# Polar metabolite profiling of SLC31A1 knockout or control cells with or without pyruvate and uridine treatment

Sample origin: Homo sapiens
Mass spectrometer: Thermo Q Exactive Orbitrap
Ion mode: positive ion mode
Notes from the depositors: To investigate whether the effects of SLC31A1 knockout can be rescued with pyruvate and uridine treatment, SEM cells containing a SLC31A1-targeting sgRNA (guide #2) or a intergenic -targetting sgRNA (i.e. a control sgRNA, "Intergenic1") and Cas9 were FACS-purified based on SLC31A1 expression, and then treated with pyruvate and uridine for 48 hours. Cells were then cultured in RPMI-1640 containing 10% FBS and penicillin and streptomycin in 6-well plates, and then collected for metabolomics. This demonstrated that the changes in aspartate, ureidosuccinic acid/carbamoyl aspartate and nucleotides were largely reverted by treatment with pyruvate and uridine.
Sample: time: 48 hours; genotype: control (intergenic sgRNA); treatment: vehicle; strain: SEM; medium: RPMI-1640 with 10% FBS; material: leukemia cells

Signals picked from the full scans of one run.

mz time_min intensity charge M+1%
129.018 8.86 5.4e5 1 16
204.044 8.86 5.3e5 - -
377.086 8.86 4.4e5 - -
170.058 8.89 2.7e7 1 4
136.061 8.89 5.8e6 1 6
232.081 8.89 1.5e6 - -
97.028 8.89 7.5e5 - -
532.088 8.89 5.7e5 1 21
382.041 8.89 4.4e5 - -
233.077 8.91 2.3e6 1 10
276.071 8.91 6.6e5 - -
209.077 8.91 5.2e5 - -
416.066 8.94 4.1e5 1 29
171.076 8.96 1.1e7 1 8
146.092 8.96 6.3e5 1 12
433.093 8.96 6.1e5 - -
363.091 8.96 4.3e5 - -
130.050 8.99 1.8e8 1 0
147.076 8.99 1.4e8 1 0
131.053 8.99 1.0e7 1 2
148.080 8.99 8.0e6 1 2
84.044 8.99 6.9e6 - -
101.071 8.99 1.8e6 - -
129.066 8.99 4.6e5 - -
148.073 9.01 1.1e6 - -
87.055 9.01 1.1e6 1 10
342.101 9.01 7.6e5 - -
664.113 9.03 5.9e6 1 24
393.101 9.06 3.9e6 1 18
116.034 9.06 1.5e6 - -
88.039 9.06 4.8e5 - -
133.061 9.08 4.6e7 1 3
87.055 9.08 2.8e6 1 4
263.087 9.08 2.7e6 1 10
493.110 9.08 7.2e5 1 24
525.156 9.08 5.2e5 1 19
74.023 9.08 4.4e5 - -
249.108 9.11 4.2e6 1 11
188.055 9.11 4.3e5 - -
104.070 9.13 1.2e6 - -
347.071 9.16 3.1e6 - -
90.055 9.16 1.9e6 - -
191.066 9.16 1.6e6 1 7
329.060 9.16 6.6e5 - -
257.077 9.18 1.9e6 1 12
74.096 9.18 1.3e6 - -
224.076 9.18 7.8e5 - -
415.083 9.18 5.5e5 - -
239.066 9.18 5.2e5 - -
294.082 9.21 3.2e6 1 12
86.060 9.21 6.1e5 - -
104.071 9.26 4.2e6 1 4
302.097 9.26 7.3e5 1 14
102.055 9.28 4.5e6 - -
162.076 9.28 1.7e6 - -
118.086 9.28 9.0e5 1 7
87.044 9.28 5.8e5 - -
106.050 9.31 1.7e6 - -
74.096 9.31 1.3e6 - -
252.107 9.31 7.1e5 1 12
180.087 9.31 6.2e5 - -
508.109 9.31 4.9e5 1 22
130.045 9.33 6.8e5 - -
76.039 9.33 5.6e5 - -
110.057 9.33 4.1e5 - -
355.067 9.36 5.6e5 - -
558.163 9.36 5.0e5 1 27
148.060 9.38 1.5e8 1 6
84.044 9.38 9.8e6 1 5
171.076 9.38 6.4e6 - -
154.074 9.38 3.0e6 - -
136.064 9.38 7.6e5 - -
130.046 9.38 6.0e5 - -
540.156 9.38 5.7e5 1 24
102.055 9.40 7.0e6 1 4
584.144 9.40 1.9e6 1 25
459.071 9.40 7.2e5 1 19
131.034 9.40 6.6e5 - -
149.058 9.40 6.2e5 - -
216.063 9.43 2.1e6 1 7
148.065 9.43 6.4e5 - -
454.118 9.45 7.4e5 - -
399.128 9.45 4.2e5 - -
186.077 9.48 3.1e6 - -
419.081 9.48 1.8e6 1 19
156.042 9.48 8.0e5 - -
437.091 9.48 7.3e5 - -
125.000 9.50 3.7e6 1 3
339.107 9.50 1.2e6 1 12
367.137 9.53 3.0e7 1 11
206.055 9.53 2.0e6 - -
86.096 9.53 6.3e5 - -
427.104 9.53 4.7e5 - -
184.073 9.55 6.2e8 1 6
98.984 9.55 1.4e6 - -
134.045 9.55 9.3e5 - -
166.026 9.55 5.1e5 - -
262.050 9.58 6.2e6 1 5
688.128 9.58 4.7e6 1 28
185.070 9.58 2.1e6 - -
242.126 9.58 7.3e5 - -
398.080 9.58 6.4e5 - -
139.055 9.58 5.7e5 - -
710.112 9.58 4.4e5 - -
505.069 9.60 3.9e7 1 20
508.072 9.60 3.5e6 1 16
399.142 9.60 3.1e6 1 16
184.138 9.60 1.3e6 - -
159.076 9.60 7.9e5 - -
691.132 9.60 4.4e5 1 30
477.080 9.63 2.5e6 1 18
176.103 9.63 1.0e6 - -
131.118 9.65 2.4e6 1 9
114.091 9.65 5.1e5 - -
527.051 9.68 5.4e5 - -
321.092 9.70 1.1e6 1 16
74.096 9.75 1.3e6 1 7
173.021 9.75 1.2e6 - -
320.060 9.75 5.6e5 - -
250.092 9.77 4.0e6 1 12
136.061 9.77 8.6e5 - -
611.097 9.80 8.8e5 1 19
210.061 9.82 9.9e5 1 9
184.141 9.82 5.7e5 - -
294.082 9.82 4.8e5 - -
189.196 9.82 4.1e5 - -
428.035 9.85 3.0e7 1 11
450.018 9.85 7.9e5 1 14
192.050 9.85 7.5e5 1 9
348.069 9.85 4.5e5 - -
230.066 9.87 7.8e6 1 10
136.062 9.87 2.0e6 1 5
855.057 9.87 1.3e6 1 33
491.032 9.87 6.2e5 1 31
245.113 9.87 5.1e5 - -
642.029 9.87 4.8e5 1 37
166.071 9.90 4.4e7 1 6
320.108 9.90 1.1e6 1 12
325.042 9.90 8.2e5 1 9
120.065 9.92 8.6e5 - -
138.055 9.92 5.9e5 - -
625.111 9.92 4.3e5 1 23
608.088 9.95 3.5e6 1 21
204.086 9.95 1.0e6 1 11
185.071 9.95 5.1e5 - -
293.098 9.97 4.0e6 1 12
260.076 9.97 4.3e5 1 12
88.076 9.97 4.1e5 - -
360.113 10.07 1.2e6 1 13
275.087 10.10 8.9e5 1 12
291.082 10.10 5.3e5 1 10
337.087 10.10 4.6e5 1 15
278.086 10.12 1.2e6 1 12
231.097 10.12 1.1e6 1 10
165.087 10.12 1.0e6 - -
277.102 10.12 5.7e5 - -
258.110 10.12 5.7e5 - -
296.097 10.12 5.5e5 - -
322.076 10.12 5.2e5 1 15
365.067 10.17 7.1e5 - -
324.058 10.37 6.5e5 1 11
263.124 10.37 4.4e5 1 10
347.071 10.42 9.8e5 - -
342.102 10.55 1.0e6 1 12
347.058 10.55 4.5e5 - -
340.086 10.58 1.3e6 1 12
393.102 10.58 1.1e6 1 14
249.060 10.58 5.8e5 1 9
442.062 10.65 5.2e5 1 12
147.077 10.65 5.1e5 - -
226.056 10.68 1.1e6 - -
231.011 10.68 8.1e5 - -
365.081 10.73 3.6e6 1 12
210.061 10.73 3.0e6 1 6
335.058 10.73 4.2e5 1 12
330.102 10.73 4.1e5 - -
584.087 10.75 1.4e6 1 16
382.077 10.80 8.6e5 1 13
405.008 10.83 4.4e6 1 10
422.035 10.83 4.0e6 1 10
426.990 10.83 6.2e5 1 11
508.002 10.83 4.5e5 1 13
165.087 10.88 5.0e5 - -
291.130 10.91 7.1e5 1 10
364.064 10.93 1.5e6 - -
177.051 10.93 1.0e6 1 5
134.045 10.93 7.0e5 - -
470.113 11.01 6.1e5 1 18
365.068 11.06 8.9e5 - -
305.097 11.08 2.1e6 1 12
360.113 11.08 1.5e6 1 11
307.065 11.08 7.4e5 1 12
327.079 11.08 5.3e5 - -
277.103 11.14 8.2e5 1 11
165.087 11.14 4.4e5 - -
404.024 11.21 2.6e6 1 10
364.098 11.36 1.1e6 1 13
164.067 11.44 9.7e5 1 4
123.040 11.44 6.0e5 1 14
195.025 11.44 5.6e5 - -
307.077 11.47 7.1e5 1 10
366.065 11.49 9.0e5 1 13
428.082 11.54 4.4e5 1 13
322.076 11.57 1.3e6 1 13
201.040 11.70 7.1e5 1 8
444.030 11.80 3.2e6 1 11
307.077 11.82 4.7e5 - -
710.072 11.85 4.3e5 - -
188.176 11.88 4.6e5 - -
361.039 11.95 9.8e5 1 13
378.065 11.95 5.9e5 1 15
383.021 11.98 4.3e5 1 16
400.088 12.13 1.0e6 1 12
480.097 12.16 4.9e5 1 21
306.093 12.18 5.1e5 1 11
402.086 12.23 5.8e5 1 14
133.097 12.49 6.4e5 1 7
366.065 12.69 8.9e5 1 14
371.021 12.69 4.5e5 1 14
101.071 12.87 6.6e5 - -
322.076 13.34 8.1e6 1 12
344.058 13.34 5.0e6 1 12
367.133 13.34 1.3e6 1 15
665.126 13.34 8.3e5 1 26
304.066 13.34 7.7e5 1 14
360.032 13.34 7.2e5 - -
155.127 13.41 5.2e5 - -
155.127 13.57 1.7e6 - -
137.103 13.57 8.2e5 - -
130.086 13.57 6.5e5 1 6
147.113 13.57 4.6e5 1 7
158.092 14.06 4.9e5 1 7
175.119 14.08 4.2e7 1 7
185.127 14.14 1.1e7 - -
176.116 14.14 6.1e5 1 7
184.124 14.14 5.3e5 - -
197.101 14.14 5.2e5 - -
171.149 14.45 7.5e5 - -
171.149 14.73 6.8e5 - -
171.149 15.12 7.7e5 - -
176.103 16.28 4.7e5 - -
171.149 16.31 6.8e5 - -
176.103 16.36 5.1e5 1 7
171.149 16.46 6.6e5 - -
171.149 16.59 6.8e5 - -
165.087 16.93 9.2e5 - -
165.087 17.03 1.6e6 - -
171.149 17.03 6.4e5 - -
165.087 17.14 2.3e6 - -
165.087 17.24 2.8e6 1 6
128.948 17.78 1.9e6 - -
128.992 17.80 1.1e6 - -
128.946 17.80 7.8e5 - -
791.787 17.80 7.1e5 - -
128.945 17.80 6.6e5 - -
274.926 17.80 6.3e5 - -
274.923 17.80 5.8e5 - -
959.750 17.80 5.6e5 - -
104.008 17.80 4.8e5 - -
717.827 17.80 4.8e5 1 60
129.957 17.82 3.9e6 - -
358.891 17.82 1.7e6 - -
769.804 17.82 1.3e6 - -
707.805 17.82 6.8e5 - -
979.761 17.82 6.5e5 - -
234.927 17.82 5.5e5 - -
398.883 17.82 4.6e5 - -
402.881 17.85 1.1e7 - -
464.881 17.85 6.1e6 - -
526.883 17.85 5.1e6 1 9
252.928 17.85 4.6e6 1 3
548.866 17.85 4.4e6 1 9
610.860 17.85 2.0e6 1 7
169.980 17.85 6.4e5 - -
862.804 17.85 5.4e5 - -
274.910 17.87 9.2e7 1 2
340.880 17.87 5.3e7 1 4
168.946 17.87 4.2e7 1 2
446.845 17.87 2.2e7 1 5
318.899 17.87 1.6e7 1 4
296.917 17.87 1.0e7 - -
486.864 17.87 6.7e6 - -
570.844 17.87 6.1e6 1 8
508.846 17.87 5.4e6 1 9
632.843 17.87 4.5e6 1 11
380.899 17.87 4.5e6 1 7
716.824 17.87 4.3e6 - -
530.828 17.87 4.3e6 1 6
676.804 17.87 4.2e6 1 11
614.806 17.87 3.6e6 - -
592.801 17.87 3.5e6 1 8
738.807 17.87 3.3e6 1 12
698.786 17.87 3.2e6 1 12
212.936 17.87 3.1e6 - -
822.789 17.87 2.8e6 1 13
800.806 17.87 2.8e6 - -
906.771 17.87 2.7e6 1 13
884.788 17.87 2.6e6 1 14
130.958 17.87 2.2e6 - -
694.841 17.87 2.0e6 1 10
968.769 17.87 2.0e6 1 19
358.917 17.87 1.5e6 - -
778.822 17.87 1.4e6 1 9
811.798 17.87 9.9e5 1 22
685.823 17.87 8.5e5 - -
937.773 17.87 7.8e5 - -
842.794 17.87 7.2e5 - -
105.042 17.87 7.2e5 - -
656.799 17.87 6.7e5 - -
442.900 17.87 5.6e5 - -
749.793 17.87 5.3e5 - -
82.026 17.87 4.7e5 - -
422.884 17.87 4.1e5 - -
561.826 17.87 4.1e5 - -
128.953 17.90 3.3e8 - -
234.917 17.90 1.1e8 1 2
380.873 17.90 3.3e7 1 4
486.838 17.90 1.1e7 1 5
424.863 17.90 1.0e7 1 5
552.811 17.90 9.6e6 1 7
654.826 17.90 5.2e6 - -
592.827 17.90 4.6e6 1 11
314.902 17.90 3.9e6 - -
636.788 17.90 3.8e6 - -
658.771 17.90 3.3e6 - -
720.770 17.90 2.1e6 - -
760.785 17.90 1.8e6 1 12
782.768 17.90 1.8e6 1 11
420.866 17.90 1.8e6 - -
990.753 17.90 1.6e6 1 16
928.755 17.90 1.4e6 - -
354.894 17.90 1.3e6 - -
804.753 17.90 1.3e6 1 12
764.730 17.90 1.2e6 - -
727.816 17.90 1.1e6 - -
853.786 17.90 1.0e6 1 22
696.814 17.90 9.8e5 - -
698.760 17.90 9.5e5 - -
864.777 17.90 9.1e5 - -
780.796 17.90 9.0e5 - -
895.779 17.90 8.9e5 - -
674.831 17.90 8.3e5 - -
643.834 17.90 7.6e5 - -
932.700 17.90 6.5e5 - -
771.777 17.90 5.9e5 - -
950.731 17.90 5.6e5 - -
917.764 17.90 5.5e5 - -
623.824 17.90 5.4e5 - -
875.768 17.90 5.3e5 - -
802.777 17.90 5.3e5 - -
605.790 17.90 5.2e5 - -
106.971 17.90 4.7e5 - -
466.840 17.90 4.4e5 - -
886.758 17.90 4.4e5 - -
844.766 17.92 1.2e6 - -
826.734 17.92 9.3e5 1 13
742.753 17.92 8.0e5 - -
665.818 17.92 6.6e5 - -
954.677 17.92 6.0e5 - -
274.898 17.92 5.7e5 - -
581.835 17.92 5.4e5 - -
603.818 17.92 5.2e5 - -
718.797 17.92 5.0e5 - -
84.963 17.92 4.9e5 - -
612.832 17.92 4.6e5 - -
274.894 17.95 7.4e5 - -
234.908 17.95 6.8e5 - -
866.751 17.95 4.6e5 - -
541.820 17.95 4.4e5 - -
465.885 17.95 4.4e5 - -
687.795 17.95 4.3e5 - -
208.938 17.97 7.7e6 - -
342.885 17.97 1.0e6 - -
833.781 17.97 7.0e5 - -
316.919 17.97 6.5e5 - -
758.812 17.97 6.2e5 - -
634.815 17.97 5.3e5 - -
946.785 17.97 5.3e5 - -
403.884 17.97 5.1e5 - -
625.782 17.97 4.4e5 - -
739.307 17.97 4.1e5 - -
128.915 18.00 8.8e5 - -
948.758 18.00 6.9e5 1 23
209.972 18.00 5.5e5 - -
128.962 18.00 5.5e5 - -
926.781 18.00 5.1e5 - -
487.867 18.00 4.5e5 1 51
128.957 18.02 2.6e6 - -
128.960 18.02 2.1e6 - -
128.993 18.02 1.0e6 - -
128.961 18.02 9.7e5 - -
146.925 18.17 1.1e6 - -
78.956 18.19 1.2e6 - -
160.901 18.19 1.1e6 - -
128.992 18.19 5.6e5 - -
396.846 18.22 2.6e6 1 4
502.812 18.22 8.4e5 - -
568.782 18.22 6.1e5 - -
586.819 18.22 4.6e5 - -
356.855 18.24 4.2e6 1 4
